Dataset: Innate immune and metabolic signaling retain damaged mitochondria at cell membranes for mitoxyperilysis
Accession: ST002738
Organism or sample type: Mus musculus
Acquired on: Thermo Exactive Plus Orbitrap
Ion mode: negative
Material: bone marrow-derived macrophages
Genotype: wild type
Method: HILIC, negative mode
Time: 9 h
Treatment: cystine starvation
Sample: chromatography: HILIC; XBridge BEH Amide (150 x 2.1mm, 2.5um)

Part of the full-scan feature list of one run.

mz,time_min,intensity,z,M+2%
854.6323,20.88,7.5e4,3,-
217.1326,20.88,6.9e4,-,-
132.0302,20.88,5.9e4,-,-
403.6327,20.88,5.5e4,-,-
808.2755,20.93,1.8e5,1,-
484.1667,20.93,6.5e4,2,-
433.6430,20.93,4.7e4,-,-
160.0616,20.93,4.4e4,-,-
748.2553,20.93,3.1e4,-,-
647.7218,20.97,9.0e5,2,-
567.7024,20.97,4.5e5,2,-
539.6880,20.97,1.9e5,2,-
669.2606,20.97,3.5e4,-,-
344.1940,21.01,1.1e5,-,-
474.1703,21.01,1.0e5,-,-
794.8956,21.01,9.5e4,2,-
826.4140,21.01,6.3e4,-,-
568.6918,21.01,5.9e4,-,-
640.7505,21.01,4.5e4,-,-
883.8138,21.01,4.0e4,2,-
341.1444,21.01,3.3e4,-,-
198.9833,21.01,3.1e4,-,-
560.6947,21.05,4.3e5,2,-
781.7820,21.05,7.0e4,-,-
623.3481,21.05,5.7e4,2,-
498.6807,21.05,4.5e4,-,-
242.1509,21.05,4.2e4,-,-
554.6530,21.05,3.9e4,-,-
825.9135,21.05,3.6e4,-,-
870.1082,21.09,1.3e5,-,-
208.9346,21.09,8.6e4,-,-
688.7308,21.09,7.6e4,2,-
638.2061,21.09,6.3e4,-,-
516.1753,21.09,5.8e4,-,-
560.7126,21.13,3.5e5,2,-
438.1728,21.13,2.9e5,1,-
162.8392,21.13,2.6e5,-,-
164.8361,21.13,6.8e4,-,-
590.7228,21.13,5.6e4,-,-
160.8421,21.17,2.5e5,-,-
584.1546,21.17,7.8e4,2,-
556.1952,21.17,7.2e4,2,-
827.0860,21.17,5.5e4,-,-
505.1718,21.17,4.9e4,2,-
555.6969,21.17,4.8e4,-,-
483.6748,21.26,6.7e4,-,-
453.6644,21.26,3.8e4,-,-
575.6998,21.30,3.4e5,2,-
237.0914,21.30,3.0e5,-,-
657.2486,21.30,7.7e4,-,-
579.7079,21.30,6.7e4,-,-
410.1780,21.30,6.7e4,-,-
662.2533,21.30,4.9e4,2,-
840.6285,21.30,4.6e4,3,-
571.7104,21.30,3.8e4,-,-
469.1429,21.30,3.1e4,-,-
306.0765,21.34,8.8e5,1,4
94.9806,21.34,3.8e5,-,-
111.0088,21.34,1.3e5,-,-
293.1756,21.34,1.0e5,-,-
790.2329,21.34,9.1e4,-,-
790.0653,21.34,8.8e4,-,-
313.1881,21.34,6.8e4,-,-
76.9697,21.34,5.1e4,-,-
310.1632,21.34,5.0e4,-,-
812.7757,21.34,4.6e4,2,-
883.3177,21.34,3.6e4,-,-
465.6700,21.38,3.7e5,-,-
584.2676,21.38,1.7e5,1,-
648.7480,21.38,7.9e4,2,-
451.2043,21.38,7.2e4,-,-
568.6920,21.42,3.4e5,2,-
160.0616,21.42,2.1e5,-,-
463.6538,21.42,1.3e5,2,-
728.7495,21.42,1.1e5,-,-
100.0404,21.42,7.9e4,-,-
413.1302,21.42,4.9e4,-,-
116.9286,21.42,3.6e4,-,-
554.6946,21.47,2.6e5,2,-
620.7168,21.47,2.3e5,-,-
635.6808,21.47,2.1e5,-,-
868.2983,21.47,1.9e5,1,-
636.1826,21.47,7.9e4,-,-
585.1555,21.47,6.8e4,-,-
649.2302,21.47,4.4e4,-,-
230.1259,21.51,5.3e5,1,-
174.9470,21.51,3.4e5,-,-
600.2260,21.51,1.5e5,-,-
184.9856,21.51,5.1e4,-,-
656.2347,21.55,4.3e4,-,-
508.1792,21.59,7.0e4,2,-
488.6727,21.63,4.5e5,2,-
484.6588,21.63,2.2e5,2,-
716.7081,21.63,1.7e5,2,-
475.6534,21.63,1.4e5,-,-
514.6691,21.63,1.2e5,-,-
284.1226,21.63,1.2e5,-,-
454.6483,21.63,1.1e5,2,-
282.1569,21.63,1.1e5,1,-
535.1823,21.63,1.1e5,-,-
565.1938,21.63,8.9e4,2,-
145.0982,21.63,4.9e4,-,-
505.6637,21.63,4.1e4,-,-
158.1299,21.63,4.0e4,-,-
867.8067,21.67,1.1e5,-,-
203.1168,21.67,3.7e4,-,-
260.0780,21.67,3.6e4,-,-
586.1993,21.72,6.9e4,-,-
637.2256,21.72,5.5e4,-,-
635.7220,21.76,3.3e5,1,-
380.1675,21.76,2.8e5,-,-
534.6903,21.76,1.5e5,-,-
299.1722,21.76,7.4e4,-,-
737.2623,21.76,3.8e4,2,-
136.8632,21.80,5.5e5,-,-
92.9279,21.80,7.9e4,-,-
94.9250,21.80,4.6e4,-,-
163.8395,21.80,4.0e4,-,-
533.1905,21.84,8.3e5,2,-
164.8362,21.84,5.9e5,-,-
416.1842,21.84,2.4e5,-,-
208.9310,21.84,1.9e5,1,41
127.8974,21.84,1.8e5,-,-
220.9709,21.84,1.1e5,-,-
184.8865,21.84,9.7e4,-,-
158.8468,21.84,8.6e4,-,-
138.8602,21.84,6.4e4,-,-
186.8836,21.84,6.0e4,-,-
220.8531,21.84,5.9e4,-,-
316.1625,21.84,5.8e4,-,-
161.8424,21.84,5.7e4,-,-
166.8332,21.84,4.0e4,-,-
244.8975,21.84,3.7e4,-,-
730.7460,21.84,3.5e4,-,-
464.1458,21.88,5.7e5,2,-
544.6795,21.88,5.0e5,-,-
539.6881,21.88,3.9e5,2,-
160.0616,21.88,3.3e5,-,-
723.2686,21.88,1.3e5,-,-
514.6692,21.88,1.2e5,2,-
434.1352,21.88,1.1e5,-,-
100.0404,21.88,7.8e4,-,-
455.1403,21.88,7.7e4,-,-
154.0510,21.88,4.2e4,-,-
222.9679,21.88,3.8e4,-,-
184.0615,21.88,3.5e4,-,-
716.7494,21.92,9.9e4,-,-
565.6859,21.92,8.6e4,-,-
270.1569,21.92,5.7e4,-,-
542.2197,21.97,4.1e5,-,-
459.7002,21.97,2.6e5,2,-
201.1357,21.97,1.2e5,-,-
134.0473,22.01,5.0e5,1,-
242.1510,22.01,3.5e5,-,-
394.1832,22.01,3.4e5,-,-
506.7445,22.01,1.3e5,-,-
356.1033,22.01,1.0e5,1,-
545.1715,22.05,7.6e5,2,-
584.2074,22.05,5.0e5,-,-
258.1821,22.05,3.3e5,1,-
595.6961,22.05,7.9e4,2,-
296.0821,22.05,7.8e4,-,-
536.1662,22.05,5.4e4,-,-
627.7919,22.09,7.1e4,2,-
575.1834,22.09,4.7e4,-,-
230.1508,22.13,4.5e4,-,-
626.2002,22.18,1.6e5,-,-
503.1645,22.18,1.0e5,-,-
467.1882,22.18,7.6e4,-,-
527.2087,22.18,5.9e4,-,-
556.2367,22.22,1.6e5,-,-
125.8999,22.26,8.0e5,-,-
380.1674,22.26,5.9e4,-,-
159.1140,22.30,7.7e5,1,-
579.1629,22.30,4.5e5,2,-
529.2733,22.30,6.2e4,2,-
202.9496,22.30,3.8e4,-,-
123.9021,22.34,1.0e6,-,-
613.3372,22.34,8.1e4,-,-
187.1200,22.34,7.2e4,-,-
270.9704,22.34,3.9e4,-,-
309.1045,22.34,3.2e4,-,-
125.9002,22.38,4.9e5,-,-
129.0194,22.38,3.0e5,-,-
321.0600,22.38,1.5e5,-,-
578.3045,22.38,4.6e4,2,-
227.1013,22.42,8.5e5,1,-
203.0569,22.42,1.9e5,1,31
313.1854,22.42,1.4e5,1,-
625.1877,22.42,1.4e5,-,-
319.0595,22.42,1.2e5,1,-
323.0554,22.42,4.6e4,-,-
241.0860,22.42,3.3e4,-,-
341.1918,22.47,1.9e5,1,-
174.1014,22.47,1.6e5,-,-
209.0810,22.47,1.6e5,-,-
146.0953,22.47,1.6e5,-,-
293.0630,22.47,1.2e5,-,-
271.0810,22.47,1.2e5,-,-
265.0568,22.47,1.0e5,-,-
289.0449,22.47,1.0e5,-,-
185.0907,22.47,8.8e4,-,-
287.0446,22.47,7.7e4,-,-
211.0781,22.47,5.1e4,-,-
318.0629,22.47,4.7e4,-,-
557.3048,22.47,4.6e4,-,-
173.1292,22.47,3.2e4,-,-
303.0873,22.47,3.2e4,-,-
332.0586,22.47,3.1e4,-,-
255.1073,22.51,5.7e5,1,-
156.0779,22.51,5.3e5,-,-
231.0628,22.51,1.7e5,1,35
369.1980,22.51,1.3e5,1,-
347.2159,22.51,8.1e4,-,-
383.1926,22.51,7.8e4,-,-
306.9604,22.51,6.3e4,-,-
161.0932,22.51,3.8e4,-,-
261.0389,22.51,3.5e4,-,-
246.9391,22.55,5.8e4,-,-
291.0404,22.55,3.1e4,-,-
307.1509,22.59,3.9e5,1,-
194.9464,22.59,3.3e4,-,-
535.6459,22.63,3.9e5,-,-
235.9736,22.67,1.1e5,-,-
421.1228,22.75,2.0e5,1,-
405.1491,22.75,1.9e5,1,-
359.1226,22.75,1.0e5,-,-
223.7984,22.75,8.1e4,-,-
381.1046,22.75,6.8e4,-,-
225.7958,22.75,4.3e4,-,-
497.2572,22.75,4.1e4,-,-
132.0567,22.75,3.8e4,-,-
160.8927,22.75,3.3e4,-,-
159.8939,22.75,3.3e4,-,-
150.0672,22.75,3.2e4,-,-
106.0411,22.80,4.5e5,1,-
443.1047,22.80,6.5e4,-,-
377.0652,22.80,4.3e4,-,-
647.3005,22.80,3.8e4,-,-
345.1280,22.80,3.7e4,-,-
361.1196,22.80,3.3e4,-,-
485.1987,22.88,9.8e5,1,3
124.0516,22.88,4.2e4,-,-
114.9363,22.88,4.1e4,-,-
130.0411,22.88,3.5e4,-,-
240.8705,22.92,4.1e4,-,-
221.8004,22.96,7.8e4,-,-
139.0513,23.00,4.8e4,-,-
121.0407,23.05,7.3e4,-,-
212.9103,23.05,5.8e4,-,-
110.0360,23.05,5.0e4,-,-
119.0251,23.05,3.6e4,-,-
123.0564,23.05,3.6e4,-,-
112.0404,23.13,4.3e4,-,-
166.0622,23.13,3.3e4,-,-
109.0408,23.17,4.7e5,-,-
95.0251,23.17,2.2e5,-,-
92.0253,23.17,2.2e5,-,-
91.0301,23.17,2.0e5,-,-
97.0407,23.17,1.9e5,-,-
107.0251,23.17,1.8e5,-,-
125.0357,23.17,1.7e5,-,-
65.0141,23.17,1.6e5,-,-
122.0360,23.17,1.4e5,-,-
136.0517,23.17,1.3e5,-,-
137.0356,23.17,8.7e4,-,-
134.0360,23.17,8.1e4,-,-
148.0517,23.17,7.8e4,-,-
152.0466,23.17,5.6e4,-,-
127.0513,23.17,5.3e4,-,-
140.0466,23.17,4.9e4,-,-
164.0465,23.17,4.1e4,-,-
82.0296,23.21,1.8e5,-,-
141.0305,23.21,6.3e4,-,-
155.0462,23.21,5.2e4,-,-
123.0200,23.21,4.2e4,-,-
138.0309,23.21,4.0e4,-,-
101.0356,23.21,3.5e4,-,-
210.9100,23.25,1.2e5,-,-
162.8934,23.25,4.8e4,-,-
110.0247,23.30,3.9e4,-,-
207.9340,23.30,3.6e4,-,-
108.0204,23.34,7.5e4,-,-
273.1929,23.38,5.5e4,-,-
115.0513,23.42,3.5e4,-,-
86.0246,23.46,3.6e5,1,-
113.0357,23.46,2.5e5,1,-
84.0089,23.46,2.4e5,-,-
111.0200,23.46,2.2e5,-,-
102.0197,23.46,1.6e5,-,-
99.0200,23.46,1.4e5,-,-
65.9981,23.46,1.4e5,-,-
99.0281,23.46,7.5e4,-,-
69.0090,23.46,6.7e4,-,-
112.0040,23.46,6.0e4,-,-
126.0197,23.46,3.3e4,-,-
115.0149,23.46,3.2e4,-,-
153.0306,23.46,3.1e4,-,-
129.0306,23.51,4.6e4,-,-
87.0198,23.55,3.6e4,-,-
96.0091,23.59,3.1e5,1,-
100.0040,23.59,1.7e5,-,-
130.0145,23.67,4.2e4,-,-
329.2053,23.67,3.6e4,-,-
240.9682,23.71,3.2e4,-,-
174.9699,23.76,3.3e4,-,-
158.8466,23.80,3.4e4,-,-
238.9686,23.84,1.3e5,-,-
245.9834,23.84,5.5e4,-,-
160.8422,23.88,7.6e5,-,-
162.8392,23.88,7.4e5,-,-
249.9780,23.88,3.6e5,-,-
164.8361,23.88,1.8e5,-,-
208.9209,23.88,7.8e4,-,-
189.9570,23.88,7.4e4,-,-
233.9758,23.88,6.6e4,-,-
255.8218,23.88,4.5e4,-,-
184.8864,23.88,4.3e4,-,-
257.8189,23.88,4.2e4,-,-
268.9420,23.92,5.9e5,-,-
287.9940,23.92,9.3e4,-,-
267.9449,23.92,6.7e4,-,-
188.9855,23.92,6.5e4,-,-
244.8974,23.92,4.1e4,-,-
218.9596,23.92,3.7e4,-,-
237.9713,23.92,3.3e4,-,-
134.8661,23.96,7.3e4,-,-
230.9800,24.01,3.0e5,-,-
207.9675,24.01,1.1e5,-,-
237.9745,24.01,5.5e4,-,-
269.9417,24.01,3.1e4,1,-
204.9549,24.05,3.3e4,-,-
291.9885,24.13,3.2e4,-,-
226.9315,24.17,6.6e4,-,-
190.9495,24.30,3.2e4,-,-
188.9492,24.34,9.4e4,-,-
115.0036,24.76,3.4e4,-,-
115.0036,25.93,3.2e4,-,-
683.2705,26.14,5.6e5,1,4
89.0243,26.26,6.8e5,-,-
115.0037,26.77,3.6e4,-,-
103.0037,27.02,1.7e5,-,-
208.9346,27.02,5.2e4,-,-
202.0286,27.68,2.4e5,-,-
170.9786,27.81,3.3e4,-,-
238.9896,27.85,1.2e5,-,-
202.0266,27.89,1.0e6,-,-
162.8392,27.93,3.6e5,-,-
237.9927,27.93,8.7e4,-,-
159.0149,27.93,3.5e4,-,-
160.8421,27.97,3.6e5,-,-
379.0039,27.97,1.2e5,-,-
164.8361,27.97,8.5e4,-,-
381.0013,27.97,3.9e4,-,-
236.9922,28.02,9.2e5,1,2
343.0371,28.02,1.3e5,-,-
345.0347,28.02,3.5e4,-,-
238.9811,28.02,3.4e4,-,-
203.0294,28.06,1.4e5,-,-
172.9941,28.06,6.5e4,1,-
215.0048,28.14,4.9e4,-,-
283.0284,28.18,1.1e5,-,-
176.9811,28.18,1.1e5,-,-
380.0045,28.18,3.6e4,-,-
204.0263,28.22,6.4e4,-,-
178.9783,28.22,4.6e4,-,-
174.0020,28.27,6.1e4,-,-
178.9602,28.27,5.0e4,-,-
157.0356,28.27,4.9e4,-,-
233.0151,28.27,3.4e4,-,-
156.9993,28.43,1.9e5,-,-
187.0099,28.43,1.6e5,-,-
217.0201,28.43,8.9e4,-,-
254.9482,28.52,1.3e5,-,-
321.1526,29.06,3.4e4,-,-
202.0286,29.27,2.2e5,-,-
261.1313,29.31,3.8e4,-,-
359.0147,29.72,7.6e4,-,-
219.0071,30.31,4.2e4,-,-
115.0036,30.47,3.2e4,-,-
232.9976,30.64,9.8e4,-,-
218.0063,30.72,2.7e5,-,-
202.9874,30.85,8.1e4,-,-
374.9923,30.85,6.4e4,-,-
192.9585,30.89,6.0e4,-,-
174.9925,31.06,2.3e5,-,-
220.9958,31.06,7.6e4,-,-
189.9796,31.06,5.5e4,-,-
299.0059,31.10,5.8e4,-,-
115.0036,31.47,3.2e4,-,-
136.8631,31.89,3.3e4,-,-
115.0036,31.89,3.1e4,-,-
115.0036,32.30,3.2e4,-,-
115.0036,32.63,3.7e4,-,-
115.0036,32.92,3.4e4,-,-
208.9346,33.26,5.5e4,-,-
115.0036,33.51,3.8e4,-,-
115.0036,35.17,4.0e4,-,-
115.0036,35.42,4.0e4,-,-
88.9879,35.46,4.8e5,-,-
